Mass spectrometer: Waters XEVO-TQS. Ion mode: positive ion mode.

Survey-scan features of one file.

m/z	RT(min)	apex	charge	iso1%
535.821	5.46	2.9e7	-	-
832.306	5.54	2.9e7	-	-
833.842	5.58	2.6e7	-	-
535.757	5.60	2.8e7	-	-
694.564	5.62	2.9e7	-	-
334.692	5.62	2.6e7	-	-
535.949	5.71	3.1e7	-	-
686.499	5.75	2.5e7	-	-
760.299	5.83	2.5e7	-	-
536.013	5.85	3.0e7	-	-
535.693	5.85	2.8e7	-	-
359.594	5.88	3.9e7	-	-
832.370	5.98	2.9e7	-	-
833.906	6.02	2.5e7	-	-
760.299	6.05	3.0e7	-	-
760.235	6.07	3.3e7	-	-
832.306	6.09	2.8e7	-	-
833.074	6.11	2.9e7	-	-
736.809	6.15	3.4e7	-	-
736.745	6.15	3.3e7	-	-
536.013	6.15	2.9e7	-	-
736.617	6.15	2.8e7	-	-
715.430	6.19	3.0e7	-	-
409.461	6.21	2.9e7	-	-
734.312	6.25	3.1e7	-	-
694.564	6.28	2.9e7	-	-
694.628	6.28	2.7e7	-	-
760.299	6.28	2.6e7	-	-
536.013	6.30	3.1e7	-	-
737.193	6.30	2.7e7	-	-
736.680	6.32	3.0e7	-	-
737.129	6.36	3.0e7	-	-
730.152	6.38	3.9e7	-	-
686.499	6.42	2.8e7	-	-
736.617	6.44	2.8e7	-	-
326.433	6.61	2.6e7	-	-
831.538	6.66	3.0e7	-	-
833.138	6.66	2.7e7	-	-
832.434	6.68	3.0e7	-	-
833.074	6.68	2.9e7	-	-
832.306	6.68	2.9e7	-	-
535.693	6.68	2.6e7	-	-
459.775	6.70	2.9e7	-	-
832.370	6.70	2.7e7	-	-
535.821	6.80	3.0e7	-	-
536.141	6.80	2.9e7	-	-
737.193	6.80	2.7e7	-	-
686.499	6.82	2.8e7	-	-
515.850	6.82	2.6e7	-	-
833.522	6.82	2.5e7	-	-
487.685	6.89	2.9e7	-	-
535.885	6.89	2.8e7	-	-
734.312	6.95	3.0e7	-	-
326.433	6.97	2.7e7	-	-
737.129	7.01	2.8e7	-	-
683.362	7.03	2.7e7	-	-
715.430	7.04	3.0e7	-	-
833.010	7.06	3.1e7	-	-
515.850	7.10	2.6e7	-	-
362.666	7.12	2.8e7	-	-
833.074	7.18	2.7e7	-	-
833.906	7.18	2.6e7	-	-
737.129	7.22	2.6e7	-	-
334.692	7.25	2.7e7	-	-
694.564	7.27	3.3e7	-	-
326.433	7.27	3.2e7	-	-
535.757	7.27	2.7e7	-	-
362.666	7.27	2.5e7	-	-
612.313	7.37	3.0e7	-	-
730.152	7.39	4.7e7	-	-
535.629	7.43	2.6e7	-	-
535.693	7.58	2.8e7	-	-
362.666	7.58	2.7e7	-	-
736.680	7.58	2.7e7	-	-
734.312	7.60	2.9e7	-	-
832.306	7.62	3.0e7	-	-
535.757	7.63	2.8e7	-	-
833.778	7.65	2.5e7	-	-
326.433	7.67	2.8e7	-	-
240.266	7.67	2.4e7	-	-
833.074	7.69	2.9e7	-	-
686.499	7.69	2.7e7	-	-
334.692	7.71	2.8e7	-	-
536.205	7.75	2.7e7	-	-
760.299	7.77	2.8e7	-	-
832.370	7.81	2.8e7	-	-
737.129	7.84	2.8e7	-	-
536.077	7.86	2.9e7	-	-
736.745	7.88	2.8e7	-	-
736.680	7.90	2.7e7	-	-
833.138	7.94	2.6e7	-	-
487.685	7.96	2.9e7	-	-
686.499	7.96	2.8e7	-	-
730.152	8.02	3.2e7	-	-
686.435	8.07	3.0e7	-	-
334.692	8.17	3.1e7	-	-
833.842	8.19	2.7e7	-	-
736.745	8.28	2.9e7	-	-
730.152	8.30	3.5e7	-	-
686.499	8.30	2.7e7	-	-
833.714	8.30	2.6e7	-	-
833.394	8.32	2.5e7	-	-
736.745	8.42	2.9e7	-	-
535.757	8.45	2.8e7	-	-
736.680	8.47	2.6e7	-	-
535.693	8.47	2.6e7	-	-
760.299	8.51	2.6e7	-	-
734.312	8.55	3.3e7	-	-
832.370	8.55	2.8e7	-	-
715.430	8.57	2.7e7	-	-
833.074	8.59	2.6e7	-	-
515.850	8.66	2.9e7	-	-
834.034	8.66	2.6e7	-	-
831.538	8.70	2.9e7	-	-
833.842	8.70	2.7e7	-	-
737.129	8.70	2.7e7	-	-
240.266	8.70	2.5e7	-	-
694.564	8.72	2.7e7	-	-
326.433	8.72	2.7e7	-	-
240.138	8.74	2.6e7	-	-
535.885	8.85	3.0e7	-	-
730.152	8.87	3.5e7	-	-
760.299	8.95	2.6e7	-	-
612.313	8.97	2.9e7	-	-
833.074	8.99	2.9e7	-	-
715.430	8.99	2.9e7	-	-
686.499	9.02	2.5e7	-	-
694.564	9.08	2.9e7	-	-
833.778	9.14	2.8e7	-	-
832.306	9.18	2.8e7	-	-
715.430	9.27	2.8e7	-	-
734.312	9.31	2.9e7	-	-
536.141	9.33	2.8e7	-	-
362.666	9.33	2.8e7	-	-
326.433	9.37	2.8e7	-	-
240.202	9.41	2.6e7	-	-
240.138	9.48	2.7e7	-	-
240.266	9.52	2.5e7	-	-
737.129	9.54	2.8e7	-	-
715.430	9.54	2.7e7	-	-
535.693	9.54	2.5e7	-	-
334.692	9.56	3.0e7	-	-
535.757	9.56	2.8e7	-	-
536.205	9.56	2.6e7	-	-
240.010	9.60	2.7e7	-	-
736.745	9.63	2.8e7	-	-
736.680	9.63	2.8e7	-	-
694.628	9.63	2.6e7	-	-
515.850	9.65	2.8e7	-	-
487.685	9.67	3.0e7	-	-
833.138	9.79	2.6e7	-	-
832.242	9.81	3.1e7	-	-
